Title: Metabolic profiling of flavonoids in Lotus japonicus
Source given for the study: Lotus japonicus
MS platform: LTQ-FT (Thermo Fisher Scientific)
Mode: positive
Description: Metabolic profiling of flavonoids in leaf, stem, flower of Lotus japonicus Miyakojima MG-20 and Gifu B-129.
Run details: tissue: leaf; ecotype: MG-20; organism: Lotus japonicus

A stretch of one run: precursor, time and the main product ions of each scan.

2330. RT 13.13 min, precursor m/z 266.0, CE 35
Product m/z: 190.4; 191.2; 192.0; 243.0; 249.0
Relative: 11.1; 5.4; 3.7; 2.2; 100.0

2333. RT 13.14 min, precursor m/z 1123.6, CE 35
Product m/z: 863.6; 994.6; 995.5; 1037.5; 1038.6; 1065.6; 1066.6; 1067.7; 1095.6; 1096.6; 1105.7; 1106.7; 1107.7
Relative: 2.5; 8.2; 3.7; 2.9; 2.6; 100.0; 66.8; 17.3; 4.1; 2.5; 23.8; 16.5; 5.3

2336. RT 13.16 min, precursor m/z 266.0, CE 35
Product m/z: 190.4; 191.1; 192.1; 243.1; 249.1
Relative: 8.1; 4.2; 2.7; 2.5; 100.0

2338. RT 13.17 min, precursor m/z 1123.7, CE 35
Product m/z: 863.5; 994.6; 995.6; 1037.7; 1038.7; 1065.6; 1066.6; 1067.7; 1095.6; 1105.7; 1106.7; 1107.8
Relative: 2.9; 7.3; 4.6; 4.2; 2.8; 100.0; 61.0; 19.6; 3.3; 25.6; 13.0; 5.7

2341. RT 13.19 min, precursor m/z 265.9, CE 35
Product m/z: 190.4; 191.2; 192.0; 219.1; 243.2; 249.0
Relative: 8.8; 6.2; 4.8; 2.2; 3.4; 100.0

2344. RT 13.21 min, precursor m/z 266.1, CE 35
Product m/z: 190.3; 191.0; 192.0; 243.1; 249.1
Relative: 6.9; 4.2; 4.7; 3.2; 100.0

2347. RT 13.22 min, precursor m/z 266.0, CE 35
Product m/z: 190.4; 192.0; 243.1; 249.1
Relative: 7.2; 3.4; 3.9; 100.0

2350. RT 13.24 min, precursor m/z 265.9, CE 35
Product m/z: 190.4; 191.1; 192.1; 243.1; 249.1
Relative: 9.8; 4.5; 4.3; 2.5; 100.0

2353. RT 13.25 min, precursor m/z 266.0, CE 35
Product m/z: 190.3; 191.1; 192.1; 243.2; 249.0
Relative: 8.6; 4.8; 4.7; 2.8; 100.0

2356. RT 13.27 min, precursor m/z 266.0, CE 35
Product m/z: 190.3; 191.1; 192.1; 249.1
Relative: 10.9; 4.1; 5.1; 100.0

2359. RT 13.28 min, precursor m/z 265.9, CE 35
Product m/z: 168.2; 190.3; 191.2; 192.1; 219.1; 243.1; 249.1
Relative: 2.7; 9.9; 6.8; 3.4; 2.1; 2.7; 100.0

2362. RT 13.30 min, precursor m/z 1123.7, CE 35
Product m/z: 863.6; 994.6; 995.6; 1037.6; 1038.6; 1061.6; 1065.6; 1066.6; 1067.6; 1095.7; 1096.5; 1105.7; 1106.6; 1107.7
Relative: 2.2; 8.7; 4.3; 4.1; 2.7; 2.4; 100.0; 67.3; 24.3; 3.9; 2.9; 20.6; 14.6; 7.8

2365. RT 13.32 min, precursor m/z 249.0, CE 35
Product m/z: 101.1; 115.0; 117.1; 173.0; 174.3; 175.1; 231.0
Relative: 5.4; 31.0; 10.5; 100.0; 3.1; 6.3; 5.3

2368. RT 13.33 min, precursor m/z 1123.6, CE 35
Product m/z: 863.5; 864.5; 994.7; 995.7; 1037.6; 1038.6; 1065.7; 1066.7; 1067.6; 1095.8; 1105.7; 1106.7; 1107.8
Relative: 2.6; 2.0; 5.1; 4.5; 3.0; 3.2; 100.0; 65.2; 19.0; 3.6; 24.9; 15.5; 4.4

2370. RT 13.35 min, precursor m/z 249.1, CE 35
Product m/z: 101.1; 115.0; 117.1; 173.0; 174.0; 174.9; 231.1
Relative: 4.2; 30.3; 12.3; 100.0; 3.5; 6.0; 4.2

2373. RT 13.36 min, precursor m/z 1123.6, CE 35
Product m/z: 863.5; 994.6; 995.6; 1037.6; 1065.7; 1066.7; 1067.7; 1095.7; 1096.6; 1105.6; 1106.6; 1107.8
Relative: 2.1; 6.5; 4.4; 4.2; 100.0; 59.3; 18.3; 4.2; 2.9; 19.7; 15.7; 4.4

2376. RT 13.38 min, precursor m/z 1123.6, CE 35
Product m/z: 863.5; 994.6; 995.7; 1037.5; 1038.6; 1065.6; 1066.6; 1067.7; 1095.5; 1105.7; 1106.7; 1107.6
Relative: 2.9; 6.2; 5.0; 3.6; 2.5; 100.0; 63.4; 16.9; 4.0; 23.9; 15.9; 5.8

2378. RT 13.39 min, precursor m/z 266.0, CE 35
Product m/z: 190.4; 191.2; 192.2; 249.0
Relative: 11.2; 5.8; 2.8; 100.0

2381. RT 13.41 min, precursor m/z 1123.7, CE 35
Product m/z: 863.5; 898.6; 994.6; 995.7; 1037.7; 1038.7; 1065.6; 1066.6; 1067.6; 1095.6; 1096.7; 1105.7; 1106.6; 1107.6
Relative: 2.5; 2.1; 6.9; 3.6; 3.8; 2.7; 100.0; 66.3; 19.0; 3.1; 3.1; 25.7; 14.3; 4.8

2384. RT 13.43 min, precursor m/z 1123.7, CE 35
Product m/z: 863.4; 994.6; 995.6; 1037.7; 1038.7; 1065.6; 1066.6; 1067.6; 1095.7; 1096.7; 1105.7; 1106.7; 1107.7
Relative: 2.5; 7.7; 3.1; 3.4; 2.5; 100.0; 59.1; 24.6; 3.2; 2.5; 26.6; 14.6; 6.0

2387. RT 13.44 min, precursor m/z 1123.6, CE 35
Product m/z: 863.6; 994.6; 995.6; 1037.6; 1065.7; 1066.6; 1067.7; 1095.7; 1096.6; 1105.7; 1106.6; 1107.7
Relative: 2.3; 6.5; 3.6; 4.2; 100.0; 56.0; 17.8; 3.3; 2.1; 24.8; 13.6; 5.8

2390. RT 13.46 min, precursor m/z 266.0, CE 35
Product m/z: 190.4; 191.2; 248.5; 249.2
Relative: 7.5; 3.3; 4.9; 100.0

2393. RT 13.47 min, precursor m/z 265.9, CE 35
Product m/z: 190.4; 191.1; 192.2; 249.0
Relative: 5.9; 5.2; 2.1; 100.0

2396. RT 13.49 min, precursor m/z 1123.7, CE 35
Product m/z: 994.6; 995.5; 1037.8; 1038.6; 1065.6; 1066.6; 1067.6; 1105.6; 1106.7; 1107.7
Relative: 7.3; 4.2; 2.9; 2.7; 100.0; 58.8; 20.4; 25.8; 13.3; 4.1

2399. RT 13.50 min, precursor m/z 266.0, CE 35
Product m/z: 190.4; 224.0; 249.0
Relative: 4.6; 2.5; 100.0

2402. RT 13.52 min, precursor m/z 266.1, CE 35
Product m/z: 190.3; 224.0; 249.0
Relative: 2.8; 2.1; 100.0

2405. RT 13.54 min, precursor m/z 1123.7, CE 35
Product m/z: 863.4; 994.6; 995.5; 1037.6; 1038.6; 1065.6; 1066.6; 1067.6; 1095.6; 1105.6; 1106.7; 1107.8
Relative: 2.6; 7.8; 5.4; 3.9; 2.1; 100.0; 58.6; 20.2; 3.5; 25.1; 14.8; 5.1

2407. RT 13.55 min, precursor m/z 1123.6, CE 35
Product m/z: 863.4; 864.5; 994.6; 995.6; 1037.6; 1038.5; 1065.6; 1066.6; 1067.6; 1095.6; 1096.7; 1105.6; 1106.8; 1107.8
Relative: 2.1; 2.1; 7.4; 5.7; 3.4; 2.2; 100.0; 56.2; 21.5; 2.5; 2.2; 23.4; 16.0; 4.0

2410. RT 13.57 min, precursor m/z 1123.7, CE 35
Product m/z: 863.4; 994.6; 995.6; 1037.6; 1038.6; 1065.6; 1066.6; 1067.7; 1095.6; 1105.6; 1106.6; 1107.7
Relative: 2.5; 7.6; 5.3; 3.8; 2.7; 100.0; 60.4; 20.3; 3.5; 24.0; 15.5; 5.1

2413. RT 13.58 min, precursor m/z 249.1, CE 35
Product m/z: 101.0; 115.0; 117.0; 173.0; 174.0; 175.0; 190.1; 231.0
Relative: 6.4; 34.4; 13.8; 100.0; 4.0; 7.8; 2.2; 6.8

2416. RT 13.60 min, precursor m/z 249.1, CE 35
Product m/z: 101.0; 115.0; 117.1; 173.0; 174.0; 175.1; 190.1; 231.0
Relative: 6.7; 31.8; 11.1; 100.0; 3.3; 8.1; 2.4; 5.1

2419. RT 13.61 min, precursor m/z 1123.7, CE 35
Product m/z: 863.4; 994.5; 995.6; 1037.6; 1038.7; 1065.6; 1066.6; 1067.6; 1095.6; 1105.6; 1106.6; 1107.7
Relative: 3.2; 9.3; 5.4; 2.9; 2.6; 100.0; 67.0; 21.2; 4.4; 25.3; 16.5; 6.8

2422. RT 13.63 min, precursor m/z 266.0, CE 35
Product m/z: 224.0; 248.6; 249.2
Relative: 10.8; 11.1; 100.0

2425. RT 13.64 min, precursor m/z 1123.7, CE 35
Product m/z: 994.5; 995.5; 1037.7; 1065.6; 1066.6; 1067.7; 1095.5; 1105.7; 1106.7; 1107.7
Relative: 6.4; 4.2; 4.5; 100.0; 48.3; 17.5; 2.5; 22.6; 15.7; 4.2

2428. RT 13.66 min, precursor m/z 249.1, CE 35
Product m/z: 101.0; 115.0; 117.0; 173.0; 174.3; 175.2; 231.1
Relative: 5.2; 30.5; 12.3; 100.0; 3.1; 6.5; 5.8

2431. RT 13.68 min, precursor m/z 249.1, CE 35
Product m/z: 101.1; 115.0; 117.0; 173.0; 174.1; 175.1; 231.1
Relative: 6.6; 33.0; 12.0; 100.0; 3.2; 6.5; 6.0

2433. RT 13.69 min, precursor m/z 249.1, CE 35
Product m/z: 101.1; 115.1; 117.0; 173.0; 174.3; 175.2; 231.1
Relative: 5.7; 30.5; 10.8; 100.0; 6.2; 4.9; 7.2

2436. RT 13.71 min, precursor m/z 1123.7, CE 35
Product m/z: 994.6; 995.6; 1037.6; 1038.6; 1065.6; 1066.6; 1067.6; 1095.7; 1096.7; 1105.7; 1106.7; 1107.7
Relative: 6.4; 4.2; 3.5; 2.5; 100.0; 59.7; 17.9; 3.7; 2.3; 22.1; 14.1; 4.5

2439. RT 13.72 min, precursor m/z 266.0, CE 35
Product m/z: 132.0; 224.0; 247.0; 249.0
Relative: 2.3; 6.8; 2.0; 100.0

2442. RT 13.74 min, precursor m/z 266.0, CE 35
Product m/z: 224.0; 249.0
Relative: 5.3; 100.0

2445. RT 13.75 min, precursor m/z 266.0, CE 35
Product m/z: 224.0; 249.0
Relative: 7.4; 100.0

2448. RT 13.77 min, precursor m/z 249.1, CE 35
Product m/z: 101.0; 115.0; 117.0; 173.0; 174.1; 175.1; 231.1
Relative: 6.6; 29.1; 10.4; 100.0; 3.5; 6.2; 5.6

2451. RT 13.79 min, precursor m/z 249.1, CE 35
Product m/z: 101.0; 115.0; 117.1; 173.0; 174.1; 175.0; 230.9
Relative: 5.4; 32.3; 9.6; 100.0; 5.0; 7.3; 6.0

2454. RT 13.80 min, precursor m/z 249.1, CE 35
Product m/z: 101.0; 115.0; 117.0; 173.0; 174.0; 175.1; 231.1
Relative: 5.9; 32.3; 12.6; 100.0; 4.8; 7.3; 7.6

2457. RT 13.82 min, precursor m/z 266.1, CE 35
Product m/z: 224.1; 249.1
Relative: 2.1; 100.0

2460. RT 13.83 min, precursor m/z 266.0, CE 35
Product m/z: 249.0
Relative: 100.0

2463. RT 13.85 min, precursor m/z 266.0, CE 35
Product m/z: 249.1
Relative: 100.0

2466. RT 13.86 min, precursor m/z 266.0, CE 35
Product m/z: 249.1
Relative: 100.0

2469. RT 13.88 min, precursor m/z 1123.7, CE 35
Product m/z: 863.6; 994.6; 995.6; 1037.6; 1065.6; 1066.6; 1067.6; 1095.6; 1105.7; 1106.7; 1107.8
Relative: 2.3; 8.1; 3.7; 2.3; 100.0; 54.9; 18.5; 2.2; 22.0; 15.0; 5.8

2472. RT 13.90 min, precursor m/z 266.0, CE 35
Product m/z: 249.1
Relative: 100.0

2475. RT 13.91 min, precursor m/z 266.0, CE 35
Product m/z: 249.0
Relative: 100.0

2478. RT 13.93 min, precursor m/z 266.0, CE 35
Product m/z: 249.0
Relative: 100.0

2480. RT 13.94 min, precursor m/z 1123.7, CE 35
Product m/z: 863.6; 994.6; 995.6; 1037.7; 1038.6; 1065.6; 1066.7; 1067.7; 1095.7; 1105.7; 1106.7; 1107.7
Relative: 2.3; 7.5; 4.8; 4.3; 2.3; 100.0; 61.3; 18.2; 3.4; 24.0; 14.8; 6.1

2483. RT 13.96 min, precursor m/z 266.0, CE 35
Product m/z: 220.0; 249.0
Relative: 2.4; 100.0

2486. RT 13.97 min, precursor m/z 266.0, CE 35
Product m/z: 220.0; 249.0
Relative: 3.2; 100.0

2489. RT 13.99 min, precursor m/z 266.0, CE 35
Product m/z: 220.0; 249.1
Relative: 2.8; 100.0

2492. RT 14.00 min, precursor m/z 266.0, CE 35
Product m/z: 220.1; 249.1
Relative: 2.6; 100.0

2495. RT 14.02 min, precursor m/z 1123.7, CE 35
Product m/z: 994.6; 995.6; 1037.7; 1038.6; 1065.6; 1066.7; 1067.7; 1095.6; 1105.6; 1106.6; 1107.7
Relative: 7.2; 4.1; 3.4; 2.7; 100.0; 56.3; 20.7; 3.1; 24.6; 15.0; 5.0

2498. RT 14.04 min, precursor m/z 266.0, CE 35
Product m/z: 220.0; 249.0
Relative: 2.2; 100.0

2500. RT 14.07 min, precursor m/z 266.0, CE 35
Product m/z: 249.1
Relative: 100.0
